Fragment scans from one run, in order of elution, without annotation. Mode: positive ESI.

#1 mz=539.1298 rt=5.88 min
- 207.0308(34)
- 223.0652(63)
- 225.0438(67)
- 248.9862(29)
- 265.0185(40)
- 266.9998(39)
- 281.0497(61)
- 299.0601(100)
- 300.0607(35)
- 355.0690(87)

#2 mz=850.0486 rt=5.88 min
- 175.9841(6)
- 197.0768(8)
- 212.9159(6)
- 221.9499(6)
- 245.9370(10)
- 543.9579(7)
- 675.9885(15)
- 808.0015(100)
- 808.9998(17)
- 850.0475(15)

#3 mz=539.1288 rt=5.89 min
- 190.9996(25)
- 207.0326(51)
- 223.0650(81)
- 225.0433(49)
- 281.0510(83)
- 299.0603(81)
- 301.0602(28)
- 355.0680(100)
- 356.0747(33)
- 357.0705(37)

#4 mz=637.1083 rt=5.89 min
- 91.0545(4)
- 197.0110(5)
- 255.1176(5)
- 327.1873(5)
- 340.0618(5)
- 383.1883(5)
- 411.0993(5)
- 634.3577(5)
- 635.2968(5)
- 637.1107(100)

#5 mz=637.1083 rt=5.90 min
- 97.0632(3)
- 123.0398(3)
- 135.1232(3)
- 139.9929(2)
- 181.0820(3)
- 197.0787(2)
- 359.0312(2)
- 635.3383(2)
- 635.3737(2)
- 637.1083(100)

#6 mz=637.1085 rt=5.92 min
- 145.0502(16)
- 197.0758(22)
- 204.9965(15)
- 209.0837(23)
- 228.0443(19)
- 241.0708(16)
- 247.1992(17)
- 423.2026(17)
- 635.4103(16)
- 637.1087(100)

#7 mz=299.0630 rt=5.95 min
- 207.0330(23)
- 250.9675(28)
- 265.0198(35)
- 266.9994(61)
- 268.0000(23)
- 268.9789(47)
- 281.0524(48)
- 283.0308(22)
- 285.0107(100)
- 299.0632(69)

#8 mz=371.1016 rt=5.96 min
- 91.0567(55)
- 250.9654(32)
- 266.9998(72)
- 268.9807(50)
- 278.9712(19)
- 285.0107(100)
- 355.0734(81)
- 356.0750(32)
- 357.0639(20)
- 369.1917(18)

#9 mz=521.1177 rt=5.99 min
- 207.0314(97)
- 223.0649(100)
- 224.0679(15)
- 225.0439(66)
- 248.9916(21)
- 281.0483(27)
- 299.0622(30)
- 326.9676(20)
- 344.9751(33)
- 415.0363(36)

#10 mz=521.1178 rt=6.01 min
- 191.0021(30)
- 207.0335(98)
- 223.0645(88)
- 224.0623(26)
- 225.0420(56)
- 281.0545(40)
- 299.0584(28)
- 344.9744(26)
- 415.0348(100)
- 416.0352(37)

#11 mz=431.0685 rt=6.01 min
- 209.0766(19)
- 267.0008(27)
- 311.2957(29)
- 312.2978(21)
- 326.9661(53)
- 327.9707(19)
- 328.9590(23)
- 344.9754(100)
- 355.0717(29)
- 415.0353(43)

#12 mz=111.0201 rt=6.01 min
- 77.9988(33)
- 82.9971(11)
- 87.0042(100)
- 88.0048(49)
- 89.0042(25)
- 93.0073(10)
- 97.0083(54)
- 98.9918(14)
- 100.0119(10)
- 101.0160(10)

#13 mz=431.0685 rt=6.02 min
- 211.0984(12)
- 326.9635(78)
- 327.9658(57)
- 328.9586(17)
- 344.9748(100)
- 345.9775(31)
- 346.9802(20)
- 415.0406(88)
- 416.0368(26)
- 417.0349(31)

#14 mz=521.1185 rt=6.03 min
- 190.9993(27)
- 207.0319(81)
- 223.0629(100)
- 224.0640(33)
- 225.0431(78)
- 299.0652(32)
- 326.9673(35)
- 344.9766(36)
- 415.0335(82)
- 416.0274(33)

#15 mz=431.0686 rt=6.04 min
- 91.0606(14)
- 296.9173(21)
- 315.9313(11)
- 326.9673(51)
- 327.9689(20)
- 344.9768(100)
- 345.9753(19)
- 399.0009(12)
- 415.0378(67)
- 417.0379(22)

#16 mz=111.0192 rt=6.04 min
- 77.9992(64)
- 78.9974(44)
- 79.9967(18)
- 87.0029(82)
- 88.0039(100)
- 89.0014(29)
- 90.0116(21)
- 96.0080(47)
- 97.0077(72)
- 99.0136(55)

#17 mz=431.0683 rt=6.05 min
- 91.0567(28)
- 122.0363(27)
- 311.2973(29)
- 326.9638(100)
- 344.9756(87)
- 345.9836(42)
- 346.9846(45)
- 415.0377(55)
- 417.0345(33)
- 429.2244(30)

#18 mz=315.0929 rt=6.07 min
- 191.0015(30)
- 207.0320(93)
- 208.0367(13)
- 209.0116(28)
- 223.0636(99)
- 225.0431(100)
- 226.0423(29)
- 227.0227(15)
- 281.0498(18)
- 299.0625(27)

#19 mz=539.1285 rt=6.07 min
- 207.0326(64)
- 223.0627(56)
- 225.0427(42)
- 266.9998(100)
- 281.0497(78)
- 285.0093(73)
- 299.0618(77)
- 326.9633(38)
- 355.0696(98)
- 415.0360(83)

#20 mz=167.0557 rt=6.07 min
- 84.9596(100)
- 97.0622(9)
- 107.0557(13)
- 109.0650(37)
- 120.0832(29)
- 121.0766(8)
- 121.1005(9)
- 125.9844(13)
- 138.0605(9)
- 139.0855(11)

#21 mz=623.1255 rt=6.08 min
- 225.9322(7)
- 269.9424(7)
- 331.9572(12)
- 413.9694(9)
- 455.9873(6)
- 540.0021(6)
- 560.0634(5)
- 619.4294(5)
- 620.4539(8)
- 623.1273(100)

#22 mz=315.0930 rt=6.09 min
- 191.0024(44)
- 207.0321(77)
- 208.0336(15)
- 209.0122(14)
- 223.0641(86)
- 224.0649(19)
- 225.0434(100)
- 281.0515(15)
- 283.0309(12)
- 299.0609(36)

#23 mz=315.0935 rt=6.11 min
- 191.0012(26)
- 192.9991(8)
- 207.0325(61)
- 209.0108(8)
- 223.0650(100)
- 224.0617(19)
- 225.0427(59)
- 226.0445(7)
- 281.0529(11)
- 299.0609(35)

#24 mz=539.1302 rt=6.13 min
- 207.0308(55)
- 223.0646(51)
- 225.0436(44)
- 267.0005(100)
- 267.9992(32)
- 281.0543(35)
- 285.0074(81)
- 299.0615(60)
- 355.0707(76)
- 415.0388(37)

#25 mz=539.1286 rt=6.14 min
- 207.0331(100)
- 223.0669(78)
- 225.0423(58)
- 250.9677(36)
- 266.9987(72)
- 285.0106(93)
- 299.0629(83)
- 355.0705(87)
- 415.0387(37)
- 429.0917(35)

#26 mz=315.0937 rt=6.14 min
- 191.0008(46)
- 207.0327(93)
- 208.0353(18)
- 209.0103(26)
- 223.0654(100)
- 224.0661(27)
- 225.0444(82)
- 248.9897(21)
- 281.0511(16)
- 299.0626(39)

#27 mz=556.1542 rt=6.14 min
- 207.0302(78)
- 223.0642(80)
- 225.0429(75)
- 266.9999(90)
- 268.9821(81)
- 278.9764(43)
- 285.0087(93)
- 299.0641(55)
- 415.0511(47)
- 429.0900(100)

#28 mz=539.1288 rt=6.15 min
- 191.0007(49)
- 207.0326(70)
- 225.0450(59)
- 266.9996(74)
- 268.0050(47)
- 268.9759(45)
- 281.0512(53)
- 285.0121(100)
- 299.0628(73)
- 355.0708(97)

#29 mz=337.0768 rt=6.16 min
- 79.0547(23)
- 83.0101(21)
- 121.1003(22)
- 125.0612(24)
- 147.0069(21)
- 151.1466(21)
- 181.0856(26)
- 297.0799(27)
- 317.1780(21)
- 337.0768(100)

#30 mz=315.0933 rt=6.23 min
- 191.0010(43)
- 207.0319(85)
- 208.0332(28)
- 209.0124(37)
- 223.0649(92)
- 224.0649(32)
- 225.0424(100)
- 226.0431(22)
- 281.0492(17)
- 299.0602(39)

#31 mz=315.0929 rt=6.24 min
- 191.0009(47)
- 207.0327(73)
- 208.0331(16)
- 209.0124(27)
- 223.0631(87)
- 224.0656(34)
- 225.0432(100)
- 226.0426(20)
- 281.0548(15)
- 299.0602(36)

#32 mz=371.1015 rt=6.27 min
- 91.0569(13)
- 250.9677(20)
- 266.9997(46)
- 268.9809(19)
- 285.0098(73)
- 286.0114(14)
- 299.0623(17)
- 355.0706(100)
- 356.0713(32)
- 357.0682(19)

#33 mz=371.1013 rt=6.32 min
- 91.0562(15)
- 250.9691(16)
- 266.9997(42)
- 268.9803(19)
- 281.0531(15)
- 285.0096(77)
- 286.0110(17)
- 355.0701(100)
- 356.0710(33)
- 357.0681(15)

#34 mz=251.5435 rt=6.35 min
- 83.0902(57)
- 111.0822(53)
- 113.1006(49)
- 114.9536(71)
- 123.0391(49)
- 123.9557(43)
- 126.1342(51)
- 133.0152(100)
- 193.0847(70)
- 208.9762(51)

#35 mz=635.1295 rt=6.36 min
- 99.0433(11)
- 123.0412(12)
- 179.1044(17)
- 195.1013(14)
- 197.0838(12)
- 267.1140(15)
- 339.1189(12)
- 489.0803(10)
- 633.4060(10)
- 635.1298(100)

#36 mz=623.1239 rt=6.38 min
- 101.0600(16)
- 225.9325(17)
- 227.9290(17)
- 228.9117(20)
- 229.9235(25)
- 255.1280(17)
- 331.9509(21)
- 539.9968(16)
- 558.0083(17)
- 623.1256(100)

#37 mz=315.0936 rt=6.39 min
- 191.0015(52)
- 192.0000(8)
- 207.0328(50)
- 209.0121(12)
- 223.0645(100)
- 224.0638(21)
- 225.0413(70)
- 226.0443(19)
- 281.0510(14)
- 299.0622(42)

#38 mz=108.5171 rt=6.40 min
- 77.0218(15)
- 78.0035(15)
- 82.9958(13)
- 87.0032(100)
- 94.9982(11)
- 96.0097(63)

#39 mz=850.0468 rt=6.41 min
- 165.0898(9)
- 173.9919(11)
- 227.9250(8)
- 228.9123(17)
- 359.9569(9)
- 431.9510(13)
- 675.9869(11)
- 807.9995(100)
- 809.0049(31)
- 850.0495(13)

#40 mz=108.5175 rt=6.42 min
- 76.9901(6)
- 77.9972(37)
- 81.0703(13)
- 82.0007(10)
- 82.9951(16)
- 87.0041(100)
- 88.0234(9)
- 91.9994(10)
- 96.0099(26)
- 98.0114(10)

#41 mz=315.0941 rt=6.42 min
- 191.0000(45)
- 207.0326(54)
- 209.0142(12)
- 223.0631(100)
- 224.0691(27)
- 225.0427(86)
- 226.0410(16)
- 281.0494(13)
- 283.0291(14)
- 299.0590(28)

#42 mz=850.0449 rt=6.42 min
- 209.0806(6)
- 227.9269(14)
- 236.9558(10)
- 240.2444(10)
- 245.9352(7)
- 506.9898(7)
- 543.9641(8)
- 792.3970(6)
- 807.9966(100)
- 809.0123(17)

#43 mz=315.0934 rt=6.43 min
- 191.0045(13)
- 207.0327(53)
- 208.0321(8)
- 209.0103(13)
- 223.0630(100)
- 224.0616(9)
- 225.0419(41)
- 281.0522(15)
- 299.0631(28)
- 313.1713(9)

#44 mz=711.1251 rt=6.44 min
- 99.0453(12)
- 139.0078(15)
- 177.0965(8)
- 207.1026(8)
- 314.0900(7)
- 353.1555(8)
- 397.1880(8)
- 411.1632(9)
- 709.2883(9)
- 711.1295(100)

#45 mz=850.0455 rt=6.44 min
- 212.9144(13)
- 227.9244(17)
- 245.9368(12)
- 319.9384(16)
- 543.9603(13)
- 563.9647(12)
- 675.9792(14)
- 808.0029(100)
- 808.9899(12)
- 809.0333(14)

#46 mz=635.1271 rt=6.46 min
- 163.0766(12)
- 220.0647(12)
- 225.0382(11)
- 337.1992(13)
- 373.2334(12)
- 443.2150(12)
- 632.3870(15)
- 633.4089(15)
- 633.4476(27)
- 635.1271(100)

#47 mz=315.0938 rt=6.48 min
- 191.0012(79)
- 207.0322(96)
- 209.0097(31)
- 223.0640(71)
- 225.0419(98)
- 248.9907(34)
- 281.0542(51)
- 283.0345(25)
- 299.0625(100)
- 300.0604(39)

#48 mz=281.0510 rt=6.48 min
- 179.0000(58)
- 191.0019(83)
- 205.0157(43)
- 248.9902(100)
- 265.0222(64)
- 266.0194(98)
- 266.9955(79)
- 279.1188(59)
- 279.1534(53)
- 281.0504(95)

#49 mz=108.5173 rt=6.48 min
- 77.9974(47)
- 80.9400(14)
- 82.9974(13)
- 86.0123(13)
- 87.0039(100)
- 97.0020(13)

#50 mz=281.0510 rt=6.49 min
- 95.0840(22)
- 164.9812(16)
- 179.0037(20)
- 191.0014(37)
- 205.0174(18)
- 248.9866(100)
- 265.0184(35)
- 266.0199(24)
- 267.0048(74)
- 281.0517(66)

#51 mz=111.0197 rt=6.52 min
- 77.9982(22)
- 78.9982(39)
- 82.9961(20)
- 83.9965(19)
- 87.0039(27)
- 88.0037(100)
- 96.0093(28)
- 97.0094(55)
- 97.9996(22)
- 100.0126(25)

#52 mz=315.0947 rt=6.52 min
- 191.0012(34)
- 207.0334(57)
- 223.0626(100)
- 224.0648(25)
- 225.0435(91)
- 265.0209(16)
- 281.0534(20)
- 283.0297(18)
- 299.0617(44)
- 300.0609(19)

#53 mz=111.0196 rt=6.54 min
- 77.9987(21)
- 78.9991(98)
- 79.9957(38)
- 82.9953(41)
- 83.9956(28)
- 87.0051(44)
- 88.0024(100)
- 97.0091(62)
- 98.0038(79)
- 100.0122(28)

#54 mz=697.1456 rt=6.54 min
- 95.0891(5)
- 123.0425(8)
- 165.0953(5)
- 200.1240(5)
- 237.1146(7)
- 253.1019(4)
- 269.1365(4)
- 311.1477(7)
- 695.3507(9)
- 697.1414(100)

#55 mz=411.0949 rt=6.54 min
- 95.0883(7)
- 195.1023(7)
- 205.1216(6)
- 207.0406(6)
- 209.1571(6)
- 223.0915(7)
- 233.0992(7)
- 289.1047(6)
- 347.2812(6)
- 411.0968(100)

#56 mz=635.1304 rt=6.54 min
- 95.0844(4)
- 123.0423(13)
- 187.0230(4)
- 193.1216(3)
- 197.0786(4)
- 222.1165(4)
- 285.1295(6)
- 329.1558(4)
- 633.4541(6)
- 635.1298(100)

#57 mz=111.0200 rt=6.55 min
- 78.0013(24)
- 78.9985(48)
- 79.9978(27)
- 83.9957(49)
- 84.9931(22)
- 87.0029(100)
- 88.0051(68)
- 96.0082(33)
- 97.0085(81)
- 98.0003(83)

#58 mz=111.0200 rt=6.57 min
- 77.9996(24)
- 78.9990(68)
- 84.9969(17)
- 87.0039(30)
- 88.0036(96)
- 89.0012(39)
- 96.0064(18)
- 97.0100(100)
- 98.0004(32)
- 100.0150(24)

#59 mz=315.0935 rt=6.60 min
- 162.9704(13)
- 191.0018(42)
- 207.0316(95)
- 209.0156(35)
- 223.0637(100)
- 224.0674(19)
- 225.0440(100)
- 226.0477(20)
- 281.0503(15)
- 299.0612(45)

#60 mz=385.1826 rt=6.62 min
- 133.0112(14)
- 191.0016(68)
- 207.0326(99)
- 209.0141(26)
- 223.0628(62)
- 225.0427(100)
- 248.9907(17)
- 281.0517(19)
- 299.0626(22)
- 385.1859(28)

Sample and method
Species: Eggerthella lenta
Mass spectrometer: maXis
Preparation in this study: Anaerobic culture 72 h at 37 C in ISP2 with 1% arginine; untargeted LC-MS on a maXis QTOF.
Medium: ISP2 with 1% arginine
Method: maXis
Setting: anaerobic, 37 C
Time: 72 h
Strain: CC75D52
Study: UCSF E lenta cultures of 30 isolates
Accession: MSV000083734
